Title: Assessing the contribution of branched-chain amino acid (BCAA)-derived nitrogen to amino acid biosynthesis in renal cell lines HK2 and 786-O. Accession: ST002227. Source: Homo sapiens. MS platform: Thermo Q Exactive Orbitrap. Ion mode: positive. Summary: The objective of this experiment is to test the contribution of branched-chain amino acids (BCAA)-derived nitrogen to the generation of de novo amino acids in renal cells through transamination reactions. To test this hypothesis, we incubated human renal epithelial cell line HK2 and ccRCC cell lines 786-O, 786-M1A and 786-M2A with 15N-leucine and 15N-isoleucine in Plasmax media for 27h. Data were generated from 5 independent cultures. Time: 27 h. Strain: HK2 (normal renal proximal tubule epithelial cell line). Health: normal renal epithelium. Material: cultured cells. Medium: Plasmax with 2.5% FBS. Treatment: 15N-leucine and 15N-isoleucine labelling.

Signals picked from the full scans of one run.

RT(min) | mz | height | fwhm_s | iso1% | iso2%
0.65 | 98.984 | 6.0e5 | 19 | - | -
0.93 | 145.985 | 4.1e5 | 83 | - | -
0.98 | 235.912 | 1.0e6 | 81 | - | -
1.00 | 103.955 | 2.8e5 | 115 | - | -
1.02 | 98.984 | 6.1e5 | 9 | - | -
1.19 | 98.984 | 5.8e5 | 9 | - | -
1.28 | 233.914 | 1.2e6 | 100 | - | -
1.32 | 193.094 | 2.4e5 | 7 | - | -
1.32 | 275.103 | 1.3e5 | 5 | - | -
1.32 | 212.086 | 1.1e5 | 9 | - | -
1.34 | 250.050 | 6.0e5 | 6 | - | -
1.34 | 216.066 | 5.9e5 | 6 | - | -
1.34 | 212.105 | 1.4e5 | 12 | - | -
1.36 | 475.295 | 9.5e5 | 6 | 28 | -
1.36 | 385.273 | 4.6e5 | 8 | 27 | -
1.36 | 577.517 | 2.4e5 | 6 | - | -
1.36 | 311.257 | 1.6e5 | 5 | - | -
1.36 | 550.445 | 1.4e5 | 5 | - | -
1.36 | 212.084 | 1.4e5 | 34 | - | -
1.38 | 603.533 | 4.1e5 | 8 | - | -
1.38 | 627.533 | 3.8e5 | 6 | - | -
1.38 | 734.492 | 2.9e5 | 13 | - | -
1.38 | 625.517 | 2.9e5 | 8 | - | -
1.38 | 575.502 | 2.3e5 | 5 | - | -
1.41 | 663.451 | 1.2e6 | 9 | 55 | 18
1.41 | 722.510 | 8.0e5 | 10 | 48 | -
1.41 | 81.392 | 5.5e5 | 4 | - | -
1.41 | 429.238 | 3.6e5 | 6 | - | -
1.41 | 429.371 | 2.8e5 | 12 | - | -
1.41 | 552.194 | 2.5e5 | 5 | - | -
1.41 | 538.518 | 2.5e5 | 6 | - | -
1.41 | 626.519 | 2.2e5 | 5 | - | -
1.43 | 610.182 | 1.1e6 | 9 | 55 | 42
1.43 | 690.456 | 1.1e6 | 8 | 37 | -
1.43 | 628.192 | 9.3e5 | 9 | - | -
1.43 | 422.325 | 9.1e5 | 13 | 29 | -
1.43 | 728.554 | 8.5e5 | 10 | 45 | -
1.43 | 740.519 | 6.7e5 | 12 | 51 | -
1.43 | 702.210 | 6.3e5 | 8 | 138 | -
1.43 | 706.451 | 6.3e5 | 10 | 47 | -
1.43 | 629.192 | 6.2e5 | 8 | 55 | -
1.43 | 618.398 | 5.9e5 | 10 | - | -
1.43 | 704.209 | 4.1e5 | 6 | - | -
1.43 | 253.085 | 4.0e5 | 14 | - | -
1.43 | 616.391 | 3.9e5 | 9 | - | -
1.43 | 638.402 | 3.6e5 | 8 | - | -
1.43 | 703.211 | 3.5e5 | 6 | 128 | -
1.43 | 490.328 | 3.3e5 | 8 | - | -
1.43 | 684.201 | 3.2e5 | 5 | 46 | -
1.43 | 738.501 | 3.1e5 | 8 | - | -
1.43 | 714.501 | 2.6e5 | 10 | - | -
1.43 | 722.997 | 2.3e5 | 6 | - | -
1.43 | 672.448 | 2.2e5 | 9 | - | -
1.43 | 688.440 | 2.0e5 | 6 | - | -
1.45 | 631.412 | 1.2e6 | 9 | 68 | -
1.45 | 480.156 | 1.2e6 | 9 | 41 | 20
1.45 | 653.425 | 1.0e6 | 10 | 79 | -
1.45 | 167.033 | 1.0e6 | 10 | - | -
1.45 | 742.571 | 1.0e6 | 10 | 49 | -
1.45 | 371.100 | 9.8e5 | 9 | 24 | -
1.45 | 297.081 | 8.0e5 | 12 | - | -
1.45 | 364.268 | 6.7e5 | 12 | - | -
1.45 | 690.504 | 6.3e5 | 12 | 43 | -
1.45 | 449.336 | 5.7e5 | 14 | - | -
1.45 | 728.517 | 5.6e5 | 16 | - | -
1.45 | 375.158 | 5.5e5 | 12 | - | -
1.45 | 113.132 | 5.4e5 | 12 | - | -
1.45 | 654.438 | 5.4e5 | 12 | - | -
1.45 | 261.148 | 5.3e5 | 10 | - | -
1.45 | 436.341 | 4.5e5 | 10 | - | -
1.45 | 667.442 | 4.4e5 | 8 | - | -
1.45 | 689.455 | 4.3e5 | 10 | 79 | -
1.45 | 700.524 | 4.0e5 | 10 | - | -
1.45 | 711.467 | 4.0e5 | 6 | - | -
1.45 | 614.481 | 3.8e5 | 8 | - | -
1.45 | 445.119 | 3.8e5 | 8 | - | -
1.45 | 540.372 | 3.8e5 | 12 | - | -
1.45 | 490.387 | 3.6e5 | 10 | - | -
1.45 | 645.429 | 3.5e5 | 8 | - | -
1.45 | 466.336 | 3.4e5 | 8 | - | -
1.45 | 682.428 | 3.3e5 | 8 | - | -
1.45 | 572.361 | 3.1e5 | 8 | - | -
1.45 | 97.820 | 3.0e5 | 10 | - | -
1.45 | 584.398 | 3.0e5 | 9 | - | -
1.45 | 494.171 | 2.9e5 | 6 | - | -
1.45 | 700.481 | 2.9e5 | 6 | - | -
1.45 | 450.340 | 2.8e5 | 10 | - | -
1.45 | 425.377 | 2.8e5 | 9 | - | -
1.45 | 534.354 | 2.5e5 | 6 | - | -
1.45 | 702.500 | 2.5e5 | 8 | - | -
1.45 | 436.325 | 2.5e5 | 8 | - | -
1.45 | 674.508 | 2.5e5 | 8 | - | -
1.45 | 381.168 | 2.4e5 | 8 | - | -
1.45 | 540.445 | 2.3e5 | 8 | - | -
1.45 | 713.446 | 2.2e5 | 8 | - | -
1.45 | 658.508 | 1.9e5 | 6 | - | -
1.47 | 697.451 | 1.3e6 | 9 | 69 | -
1.47 | 720.548 | 1.3e6 | 10 | 50 | -
1.47 | 675.437 | 1.2e6 | 10 | 61 | -
1.47 | 223.063 | 9.6e5 | 10 | - | -
1.47 | 482.368 | 8.7e5 | 10 | - | -
1.47 | 463.129 | 8.5e5 | 12 | 42 | 32
1.47 | 741.477 | 8.3e5 | 10 | 104 | -
1.47 | 609.399 | 7.8e5 | 8 | 72 | -
1.47 | 408.294 | 7.6e5 | 13 | - | -
1.47 | 121.028 | 6.9e5 | 12 | - | -
1.47 | 698.464 | 6.9e5 | 9 | 28 | -
1.47 | 587.385 | 6.2e5 | 10 | 57 | -
1.47 | 452.321 | 5.8e5 | 10 | - | -
1.47 | 526.393 | 5.7e5 | 10 | - | -
1.47 | 328.211 | 5.0e5 | 9 | - | -
1.47 | 422.310 | 4.9e5 | 9 | - | -
1.47 | 526.429 | 4.8e5 | 12 | - | -
1.47 | 565.372 | 4.8e5 | 8 | 64 | -
1.47 | 406.137 | 4.6e5 | 8 | - | -
1.47 | 466.372 | 4.4e5 | 8 | - | -
1.47 | 454.291 | 4.3e5 | 31 | - | -
1.47 | 733.482 | 4.2e5 | 10 | - | -
1.47 | 378.283 | 4.0e5 | 10 | - | -
1.47 | 299.257 | 4.0e5 | 9 | - | -
1.47 | 297.241 | 3.8e5 | 8 | - | -
1.47 | 424.362 | 3.8e5 | 28 | - | -
1.47 | 570.419 | 3.6e5 | 8 | - | -
1.47 | 610.414 | 3.4e5 | 6 | - | -
1.47 | 661.422 | 3.0e5 | 8 | - | -
1.47 | 124.999 | 3.0e5 | 8 | - | -
1.47 | 512.340 | 2.8e5 | 10 | - | -
1.47 | 378.247 | 2.7e5 | 5 | - | -
1.47 | 614.445 | 2.6e5 | 6 | - | -
1.47 | 528.336 | 2.6e5 | 6 | - | -
1.47 | 594.375 | 2.5e5 | 9 | - | -
1.47 | 510.399 | 2.5e5 | 6 | - | -
1.47 | 403.231 | 2.4e5 | 8 | - | -
1.47 | 81.169 | 2.1e5 | 6 | - | -
1.47 | 628.424 | 2.0e5 | 6 | - | -
1.49 | 716.556 | 1.3e6 | 10 | 48 | -
1.49 | 678.504 | 1.3e6 | 10 | 48 | -
1.49 | 376.190 | 1.1e6 | 16 | 31 | -
1.49 | 341.153 | 8.0e5 | 14 | - | -
1.49 | 438.377 | 7.4e5 | 13 | - | -
1.49 | 184.073 | 7.2e5 | 13 | - | -
1.49 | 700.570 | 6.5e5 | 10 | - | -
1.49 | 378.320 | 6.0e5 | 10 | - | -
1.49 | 742.489 | 5.9e5 | 10 | 53 | -
1.49 | 81.506 | 5.8e5 | 9 | - | -
1.49 | 422.346 | 5.2e5 | 10 | - | -
1.49 | 692.520 | 5.1e5 | 9 | 53 | -
1.49 | 81.504 | 4.9e5 | 9 | - | -
1.49 | 690.540 | 4.6e5 | 8 | - | -
1.49 | 246.151 | 4.4e5 | 9 | - | -
1.49 | 570.455 | 4.2e5 | 13 | - | -
1.49 | 543.360 | 3.8e5 | 6 | - | -
1.49 | 692.556 | 3.4e5 | 9 | - | -
1.49 | 468.389 | 3.4e5 | 8 | - | -
1.49 | 357.147 | 3.4e5 | 10 | - | -
1.49 | 512.414 | 3.3e5 | 14 | - | -
1.49 | 255.231 | 3.2e5 | 10 | - | -
1.49 | 366.284 | 3.1e5 | 5 | - | -
1.49 | 442.278 | 2.9e5 | 6 | - | -
1.49 | 660.414 | 2.8e5 | 9 | - | -
1.49 | 738.538 | 2.6e5 | 8 | - | -
1.49 | 81.170 | 2.5e5 | 6 | - | -
1.49 | 521.347 | 2.5e5 | 5 | - | -
1.49 | 293.174 | 2.4e5 | 8 | - | -
1.49 | 566.388 | 2.1e5 | 7 | - | -
1.49 | 330.263 | 2.0e5 | 8 | - | -
1.51 | 227.200 | 1.2e6 | 10 | - | -
1.51 | 689.556 | 7.3e5 | 9 | - | -
1.51 | 326.304 | 5.5e5 | 13 | - | -
1.51 | 380.190 | 5.2e5 | 10 | - | -
1.51 | 635.370 | 5.1e5 | 10 | - | -
1.51 | 333.262 | 4.8e5 | 12 | - | -
1.51 | 678.468 | 4.5e5 | 13 | - | -
1.51 | 508.302 | 4.3e5 | 10 | - | -
1.51 | 294.205 | 4.1e5 | 14 | - | -
1.51 | 289.236 | 3.9e5 | 8 | - | -
1.51 | 556.302 | 3.7e5 | 8 | - | -
1.51 | 431.351 | 3.7e5 | 14 | - | -
1.51 | 729.588 | 3.4e5 | 7 | - | -
1.51 | 319.174 | 3.1e5 | 8 | - | -
1.51 | 382.279 | 3.1e5 | 6 | - | -
1.51 | 205.085 | 3.0e5 | 13 | - | -
1.51 | 532.314 | 3.0e5 | 10 | - | -
1.51 | 726.499 | 2.8e5 | 17 | - | -
1.51 | 237.090 | 2.7e5 | 16 | - | -
1.51 | 377.288 | 2.6e5 | 5 | - | -
1.51 | 729.522 | 2.5e5 | 9 | - | -
1.51 | 78.173 | 2.4e5 | 5 | - | -
1.51 | 275.257 | 2.3e5 | 6 | - | -
1.51 | 225.090 | 1.7e5 | 14 | - | -
1.54 | 343.168 | 1.3e6 | 17 | 25 | -
1.54 | 259.168 | 1.2e6 | 10 | - | -
1.54 | 676.452 | 1.1e6 | 9 | 50 | -
1.54 | 272.185 | 9.4e5 | 8 | - | -
1.54 | 255.158 | 9.0e5 | 8 | - | -
1.54 | 518.257 | 8.2e5 | 10 | - | -
1.54 | 554.286 | 6.8e5 | 9 | - | -
1.54 | 335.163 | 6.6e5 | 9 | - | -
1.54 | 440.280 | 6.1e5 | 12 | - | -
1.54 | 444.258 | 5.7e5 | 9 | - | -
